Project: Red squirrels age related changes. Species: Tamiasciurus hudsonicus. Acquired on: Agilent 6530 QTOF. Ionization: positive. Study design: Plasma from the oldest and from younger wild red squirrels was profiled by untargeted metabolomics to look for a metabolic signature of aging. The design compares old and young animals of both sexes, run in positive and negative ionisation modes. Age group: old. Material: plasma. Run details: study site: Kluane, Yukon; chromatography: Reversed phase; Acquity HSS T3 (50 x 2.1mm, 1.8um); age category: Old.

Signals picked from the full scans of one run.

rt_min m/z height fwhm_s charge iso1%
17.93 235.168 2.8e3 7 - -
17.94 519.258 6.5e3 6 1 33
17.94 530.297 4.2e3 6 - -
17.94 266.086 3.0e3 5 - -
17.95 535.250 3.4e3 4 1 31
17.96 269.176 1.2e4 4 1 17
17.97 251.165 8.9e3 5 1 17
17.98 344.227 1.5e4 5 1 25
17.98 351.221 3.0e3 3 - -
17.99 834.060 4.8e3 8 - -
17.99 838.054 3.0e3 9 2 80
18.00 660.058 1.2e4 7 1 15
18.00 659.859 1.2e4 7 - -
18.00 662.851 4.9e3 6 1 55
18.00 663.451 4.8e3 7 1 25
18.00 606.383 3.8e3 7 - -
18.00 783.074 3.4e3 6 - -
18.00 855.847 2.8e3 5 2 56
18.01 660.258 9.6e3 7 - -
18.01 659.658 7.4e3 7 1 56
18.01 660.457 7.3e3 7 - -
18.01 663.253 5.1e3 9 1 36
18.01 810.330 3.3e3 6 2 147
18.01 427.302 2.9e3 4 - -
18.02 663.051 5.6e3 7 1 39
18.02 660.655 4.2e3 7 - -
18.02 663.650 3.7e3 7 - -
18.02 833.811 3.6e3 9 1 80
18.02 453.301 3.0e3 5 1 40
18.03 529.315 1.0e4 6 1 34
18.03 810.582 4.9e3 7 2 89
18.03 435.290 4.8e3 6 1 35
18.03 782.825 3.2e3 7 2 89
18.04 828.063 9.1e3 7 - -
18.04 947.406 5.7e3 6 2 63
18.04 947.157 5.3e3 5 2 93
18.04 493.280 4.6e3 8 1 43
18.04 834.560 4.2e3 8 1 42
18.04 552.316 3.4e3 9 - -
18.04 409.258 3.3e3 4 - -
18.04 551.286 8.0e3 8 - -
18.04 834.305 4.6e3 9 1 39
18.04 479.334 3.3e3 5 - -
18.04 622.338 3.2e3 5 1 37
18.04 317.242 2.8e3 4 - -
18.05 368.281 5.5e3 6 1 29
18.05 519.327 4.3e3 5 1 38
18.06 168.985 2.8e3 5 - -
18.07 356.280 1.6e4 5 1 25
18.09 761.317 8.3e3 5 2 47
18.09 761.065 7.8e3 6 2 80
18.09 760.815 5.3e3 5 1 60
18.10 143.962 7.2e3 16 - -
18.10 283.190 6.3e3 7 1 20
18.12 351.215 1.1e4 6 1 23
18.13 697.304 9.1e3 7 1 37
18.13 311.218 4.0e3 8 1 22
18.13 261.184 2.8e3 5 - -
18.14 267.159 8.8e3 4 1 18
18.14 344.279 4.5e3 5 1 24
18.14 566.354 5.8e3 6 1 39
18.14 369.207 3.1e3 8 - -
18.15 227.166 4.5e3 5 - -
18.15 302.216 4.5e3 5 - -
18.15 259.191 3.9e3 6 - -
18.16 241.180 9.1e3 5 1 20
18.16 129.128 3.2e3 5 - -
18.16 181.159 2.9e3 6 - -
18.18 269.212 1.0e4 6 1 18
18.18 353.230 5.6e3 10 - -
18.18 932.306 2.9e3 10 - -
18.19 954.330 3.7e3 10 - -
18.19 955.717 2.8e3 10 - -
18.19 954.924 1.5e4 9 - -
18.19 955.323 8.2e3 9 - -
18.21 954.725 1.5e4 9 - -
18.21 955.124 1.2e4 9 - -
18.21 954.526 1.1e4 9 1 54
18.21 795.770 7.3e3 9 3 84
18.21 795.604 5.1e3 9 3 147
18.24 403.246 8.4e3 5 1 26
18.25 297.187 9.0e3 4 1 20
18.26 746.812 8.8e3 5 2 68
18.26 747.061 8.0e3 6 1 16
18.26 995.079 7.5e3 5 3 156
18.26 355.190 7.2e3 6 1 24
18.26 123.004 2.8e3 36 - -
18.27 225.148 6.0e3 4 - -
18.27 746.561 5.2e3 6 1 64
18.29 410.291 7.6e3 5 1 27
18.29 343.225 5.7e3 5 - -
18.30 155.143 4.0e3 6 1 16
18.30 351.228 2.9e3 2 - -
18.31 357.206 1.0e4 6 1 25
18.31 237.150 6.0e3 3 - -
18.32 235.134 1.0e4 5 1 19
18.33 289.143 1.2e4 5 1 21
18.33 429.248 7.1e3 5 - -
18.33 315.125 4.4e3 5 1 29
18.34 149.060 1.0e4 5 1 15
18.34 111.117 5.4e3 4 - -
18.34 199.169 4.5e3 5 1 19
18.36 143.961 8.0e3 33 - -
18.36 369.207 4.9e3 8 1 31
18.36 418.263 4.1e3 5 - -
18.36 347.220 3.8e3 9 - -
18.37 331.226 3.4e3 6 - -
18.37 207.137 2.8e3 6 - -
18.38 371.222 1.2e4 3 1 23
18.38 519.328 3.1e3 6 1 42
18.38 356.133 2.9e3 10 - -
18.39 497.348 3.3e3 5 - -
18.39 395.241 2.8e3 6 1 30
18.39 382.296 8.0e3 6 - -
18.40 695.290 1.1e4 22 1 39
18.40 616.177 1.1e4 5 1 42
18.41 314.216 7.4e3 5 - -
18.43 479.267 3.9e3 25 - -
18.44 183.138 1.5e4 5 1 12
18.44 341.211 4.1e3 5 1 32
18.45 309.204 5.0e3 8 1 19
18.46 283.202 4.0e3 5 - -
18.48 437.217 3.0e3 5 - -
18.49 263.164 3.6e3 11 - -
18.50 285.222 9.7e3 5 1 25
18.50 633.257 6.0e3 5 1 44
18.50 351.221 5.7e3 10 - -
18.50 333.206 2.7e3 6 - -
18.51 501.251 1.5e4 5 1 30
18.52 477.300 3.5e3 6 - -
18.53 273.111 3.1e3 6 - -
18.54 517.284 5.7e3 8 1 36
18.54 519.260 3.5e3 5 - -
18.54 572.227 3.2e3 7 - -
18.54 443.245 3.1e3 7 - -
18.54 516.296 1.3e4 9 - -
18.54 560.264 8.8e3 11 1 37
18.54 317.210 7.2e3 8 1 22
18.54 515.227 7.1e3 6 - -
18.54 569.213 6.5e3 10 - -
18.54 510.272 4.0e3 3 1 37
18.54 201.163 2.9e3 5 - -
18.55 533.324 1.0e4 10 1 38
18.55 285.104 8.3e3 5 - -
18.55 299.201 3.2e3 7 - -
18.55 705.431 2.9e3 4 1 49
18.56 570.218 9.3e3 10 1 33
18.56 463.272 6.3e3 11 1 40
18.56 254.084 5.6e3 6 1 16
18.56 238.113 5.4e3 6 - -
18.56 271.205 4.1e3 5 1 19
18.57 771.409 1.3e4 4 1 53
18.58 397.204 3.8e3 6 1 32
18.58 488.300 3.8e3 6 1 36
18.59 460.270 1.0e4 7 - -
18.59 119.086 8.2e3 6 1 13
18.59 149.096 6.6e3 5 - -
18.59 818.505 3.2e3 4 1 46
18.59 435.281 3.1e3 9 1 28
18.59 453.169 7.6e3 5 1 26
18.59 404.301 6.3e3 6 1 27
18.59 535.262 5.2e3 6 1 41
18.59 281.142 4.4e3 3 - -
18.59 135.081 3.6e3 5 - -
18.60 227.085 1.3e4 6 2 30
18.60 367.195 4.4e3 3 - -
18.60 418.258 3.8e3 5 - -
18.61 446.255 7.2e3 7 1 39
18.62 337.203 9.6e3 4 1 19
18.64 655.298 4.6e3 16 1 47
18.65 301.215 2.7e3 15 - -
18.66 940.314 2.8e3 8 - -
18.67 327.215 5.0e3 4 - -
18.67 906.690 2.8e3 7 - -
18.68 335.220 1.3e4 8 1 21
18.68 351.217 5.8e3 10 - -
18.68 295.227 5.8e3 4 - -
18.68 456.331 5.2e3 6 1 34
18.68 327.213 4.9e3 5 - -
18.68 367.243 4.0e3 4 - -
18.69 199.170 1.3e4 5 1 19
18.69 181.159 7.6e3 5 1 14
18.69 239.163 1.1e4 5 1 16
18.69 456.333 4.3e3 6 1 41
18.69 163.148 3.5e3 5 - -
18.70 337.234 8.3e3 4 1 22
18.70 294.203 3.8e3 5 - -
18.70 272.223 3.3e3 6 - -
18.72 552.258 1.6e4 5 1 35
18.72 530.276 5.2e3 5 - -
18.73 503.283 2.8e3 4 - -
18.74 343.224 5.6e3 6 1 30
18.75 352.231 3.1e3 6 - -
18.76 443.234 3.0e3 6 1 33
18.77 469.283 3.3e3 7 - -
18.77 419.159 2.7e3 5 - -
18.78 155.143 1.8e4 5 1 13
18.78 215.165 1.3e4 5 1 16
18.78 492.273 5.8e3 5 1 39
18.78 657.312 4.8e3 13 1 41
18.78 470.291 4.5e3 6 1 35
18.78 317.203 3.1e3 6 1 26
18.78 369.199 3.0e3 4 - -
18.79 137.132 3.6e3 5 - -
18.79 277.180 8.5e3 5 - -
18.79 692.350 6.3e3 9 - -
18.79 349.223 3.4e3 8 1 30
18.80 313.231 3.5e3 8 1 27
18.80 195.104 2.8e3 7 - -
18.81 305.248 3.2e3 9 - -
18.81 538.275 2.9e3 5 - -
18.82 537.261 4.8e3 5 - -
18.83 521.273 1.1e4 5 1 32
18.83 463.271 9.2e3 6 1 32
18.83 251.166 5.0e3 6 - -
18.83 523.283 3.2e3 6 - -
18.83 480.278 3.0e3 7 - -
18.83 435.285 2.8e3 7 1 38
18.84 323.093 4.8e3 5 1 26
18.84 291.161 4.6e3 4 - -
18.84 523.288 3.1e3 6 - -
18.84 345.075 3.4e3 5 - -
18.84 354.259 3.4e3 3 - -
18.85 351.218 1.1e4 7 - -
18.85 311.220 3.3e3 12 - -
18.86 140.993 3.0e3 33 - -
18.87 413.308 3.0e3 10 - -
18.88 357.201 8.5e3 5 1 24
18.88 367.246 8.4e3 13 - -
18.88 479.289 3.1e3 5 - -
18.89 321.209 3.0e3 5 - -
18.90 317.213 3.8e3 8 1 26
18.91 358.296 1.5e4 5 1 25
18.92 415.214 1.1e4 5 1 26
18.92 126.977 8.8e3 470 - -
18.92 349.235 3.4e3 5 - -
18.93 371.220 6.9e3 6 1 29
18.93 313.237 3.3e3 11 - -
18.94 128.988 6.8e3 397 - -
18.94 385.234 2.9e3 5 - -
18.95 291.160 3.4e3 2 - -
18.96 292.137 2.8e3 3 - -
18.97 281.176 4.2e3 2 - -
18.99 355.246 5.0e3 6 1 22
19.00 323.220 1.3e4 5 1 25
19.00 279.161 6.5e3 6 1 17
19.01 301.235 6.0e3 3 - -
19.02 223.205 8.4e3 4 1 23
19.02 135.116 7.6e3 5 1 17
19.02 121.098 2.8e3 4 - -
19.02 311.157 2.8e3 4 - -
19.03 191.180 1.6e4 5 1 16
19.03 209.190 1.0e4 5 1 21
19.03 153.127 7.6e3 5 1 11
19.03 339.215 5.3e3 6 - -
19.03 244.227 3.5e3 5 1 22
19.03 313.233 2.8e3 8 - -
19.04 477.300 1.4e4 5 1 27
19.04 139.966 2.8e3 58 - -
19.05 167.013 5.7e3 161 - -
19.05 253.181 2.8e3 5 - -
19.06 412.307 1.4e4 5 1 30
19.08 519.330 9.2e3 5 1 32
19.08 168.983 3.0e3 169 - -
19.09 479.335 7.8e3 5 1 41
19.09 403.247 5.9e3 4 1 25
19.09 140.995 2.9e3 6 - -
19.09 437.215 1.6e4 5 1 23
19.09 432.260 4.2e3 5 1 36
19.09 351.220 3.9e3 5 - -
19.09 397.223 2.9e3 6 - -
19.10 227.093 2.8e3 6 - -
19.11 355.234 6.9e3 4 - -
19.11 265.179 5.8e3 14 1 18
19.11 357.205 5.8e3 6 - -
19.11 390.250 3.3e3 5 - -
19.12 395.206 1.4e4 5 1 21
19.12 317.210 4.6e3 6 1 22
19.12 445.291 2.9e3 4 1 31
19.13 387.288 3.8e3 4 1 29
19.15 343.225 5.1e3 5 - -
19.15 142.968 4.8e3 44 - -
19.15 512.337 2.9e3 5 - -
19.16 373.233 5.3e3 10 1 25
19.16 479.266 4.2e3 6 - -
19.16 512.332 3.2e3 5 1 39
19.17 370.296 9.6e3 5 1 28
19.17 351.249 5.8e3 3 1 26
19.17 461.255 4.9e3 7 - -
19.17 303.231 3.9e3 11 1 28
19.18 394.295 4.9e3 5 - -
19.18 533.274 3.0e3 5 - -
19.20 419.206 9.4e3 7 1 27
19.20 203.179 6.8e3 11 1 20
19.20 301.207 3.3e3 7 - -
19.21 365.277 7.8e3 5 1 27
19.21 359.220 6.1e3 5 1 24
19.21 319.226 4.7e3 14 1 23
19.23 357.206 6.1e3 9 1 26
19.23 369.208 3.6e3 4 1 39
19.25 391.284 4.9e3 4 1 33
19.25 317.214 3.8e3 9 - -
19.25 413.268 7.9e3 5 1 29
19.25 681.311 6.4e3 7 1 36
19.26 277.215 4.1e3 4 - -
19.27 337.234 9.8e3 14 1 24
19.27 223.205 5.5e3 4 1 18
19.27 313.237 4.8e3 6 - -
19.27 135.116 4.8e3 5 - -
19.27 517.243 3.3e3 6 1 33
19.28 191.180 1.1e4 5 1 16
19.28 209.190 7.2e3 5 1 20
19.28 295.227 6.8e3 6 1 25
19.28 153.128 5.0e3 5 - -
19.29 206.089 5.0e3 4 - -
19.30 355.216 1.1e4 3 1 29
19.30 373.231 8.9e3 6 1 23
19.30 351.245 7.7e3 4 1 29
19.30 390.249 3.4e3 5 - -
19.30 311.215 2.8e3 3 - -
19.30 297.217 4.8e3 4 1 26
19.31 777.732 7.5e3 14 - -
19.31 606.341 4.3e3 5 1 37
19.31 778.065 2.9e3 9 - -
19.31 514.338 2.9e3 6 - -
19.32 999.092 1.1e4 7 - -
19.32 777.623 9.1e3 15 - -
19.32 875.195 7.9e3 13 - -
19.32 513.339 7.2e3 5 1 32
19.32 777.953 4.3e3 12 - -
19.33 971.922 7.8e3 5 - -
19.33 755.388 6.0e3 9 - -
19.34 874.443 1.6e4 10 2 101
19.34 755.611 8.7e3 13 - -
19.34 777.514 7.8e3 9 - -
19.34 777.402 6.3e3 14 - -
19.34 233.190 5.6e3 5 - -
19.34 755.832 5.5e3 13 - -
19.34 777.294 3.7e3 8 - -
19.35 971.779 1.4e4 13 - -
19.35 755.503 8.4e3 13 - -
19.35 971.919 8.2e3 10 - -
19.35 970.794 1.7e4 14 - -
19.35 359.220 7.7e3 6 1 25
19.35 850.432 7.5e3 14 - -
19.35 756.051 2.9e3 10 - -
19.36 850.307 1.3e4 13 - -
19.36 755.722 7.3e3 14 - -
19.36 281.175 7.2e3 5 1 14
19.36 850.552 5.0e3 9 - -
19.36 317.243 3.4e3 2 - -
19.36 241.183 3.0e3 6 - -
19.37 335.250 1.2e4 3 - -
19.37 299.164 9.9e3 3 1 20
19.37 304.232 4.9e3 5 - -
19.37 755.936 3.7e3 12 - -
19.37 305.243 3.0e3 4 - -
19.38 777.841 6.0e3 15 - -
19.38 221.120 3.6e3 6 - -
19.39 974.352 3.4e3 4 - -
19.40 325.235 1.2e4 4 1 21
19.40 285.240 4.6e3 5 - -
19.41 665.374 2.9e3 5 1 52
19.42 316.230 3.6e3 4 - -
19.43 440.299 4.0e3 6 - -
19.44 400.307 3.6e3 6 - -
19.44 423.203 3.5e3 10 - -
19.45 415.213 1.4e4 4 1 30
19.45 851.397 4.4e3 4 1 55
19.45 529.316 4.2e3 5 1 38
19.45 435.290 3.0e3 5 1 41
19.46 427.151 3.2e3 6 - -
19.47 307.156 1.6e4 6 - -
19.47 406.225 4.5e3 6 - -
19.47 207.103 4.1e3 6 - -
19.48 389.200 7.3e3 6 1 29
19.48 214.076 2.9e3 6 - -
19.49 335.224 1.3e4 7 1 26
19.49 271.134 7.1e3 4 1 15
19.49 438.319 3.2e3 6 - -
19.50 271.136 7.0e3 6 - -
19.50 357.206 6.4e3 7 1 25
19.50 277.182 4.6e3 5 - -
19.50 999.090 4.6e3 7 - -
19.50 850.423 3.8e3 6 - -
19.51 630.329 3.2e3 6 1 38
19.52 331.191 1.3e4 4 1 18
19.52 309.207 1.1e4 5 1 21
19.53 632.340 2.9e3 5 - -
19.54 235.168 3.3e3 7 - -
19.56 534.317 1.0e4 5 1 35
19.57 420.278 3.5e3 4 - -
19.57 275.645 3.0e3 6 - -
19.58 338.265 5.6e3 4 - -
19.58 373.245 5.5e3 4 1 24
19.59 359.220 9.0e3 5 1 23
19.60 317.227 5.3e3 4 - -
19.60 357.210 3.2e3 3 - -
19.60 140.989 3.1e3 5 - -
19.61 458.348 5.8e3 5 1 31
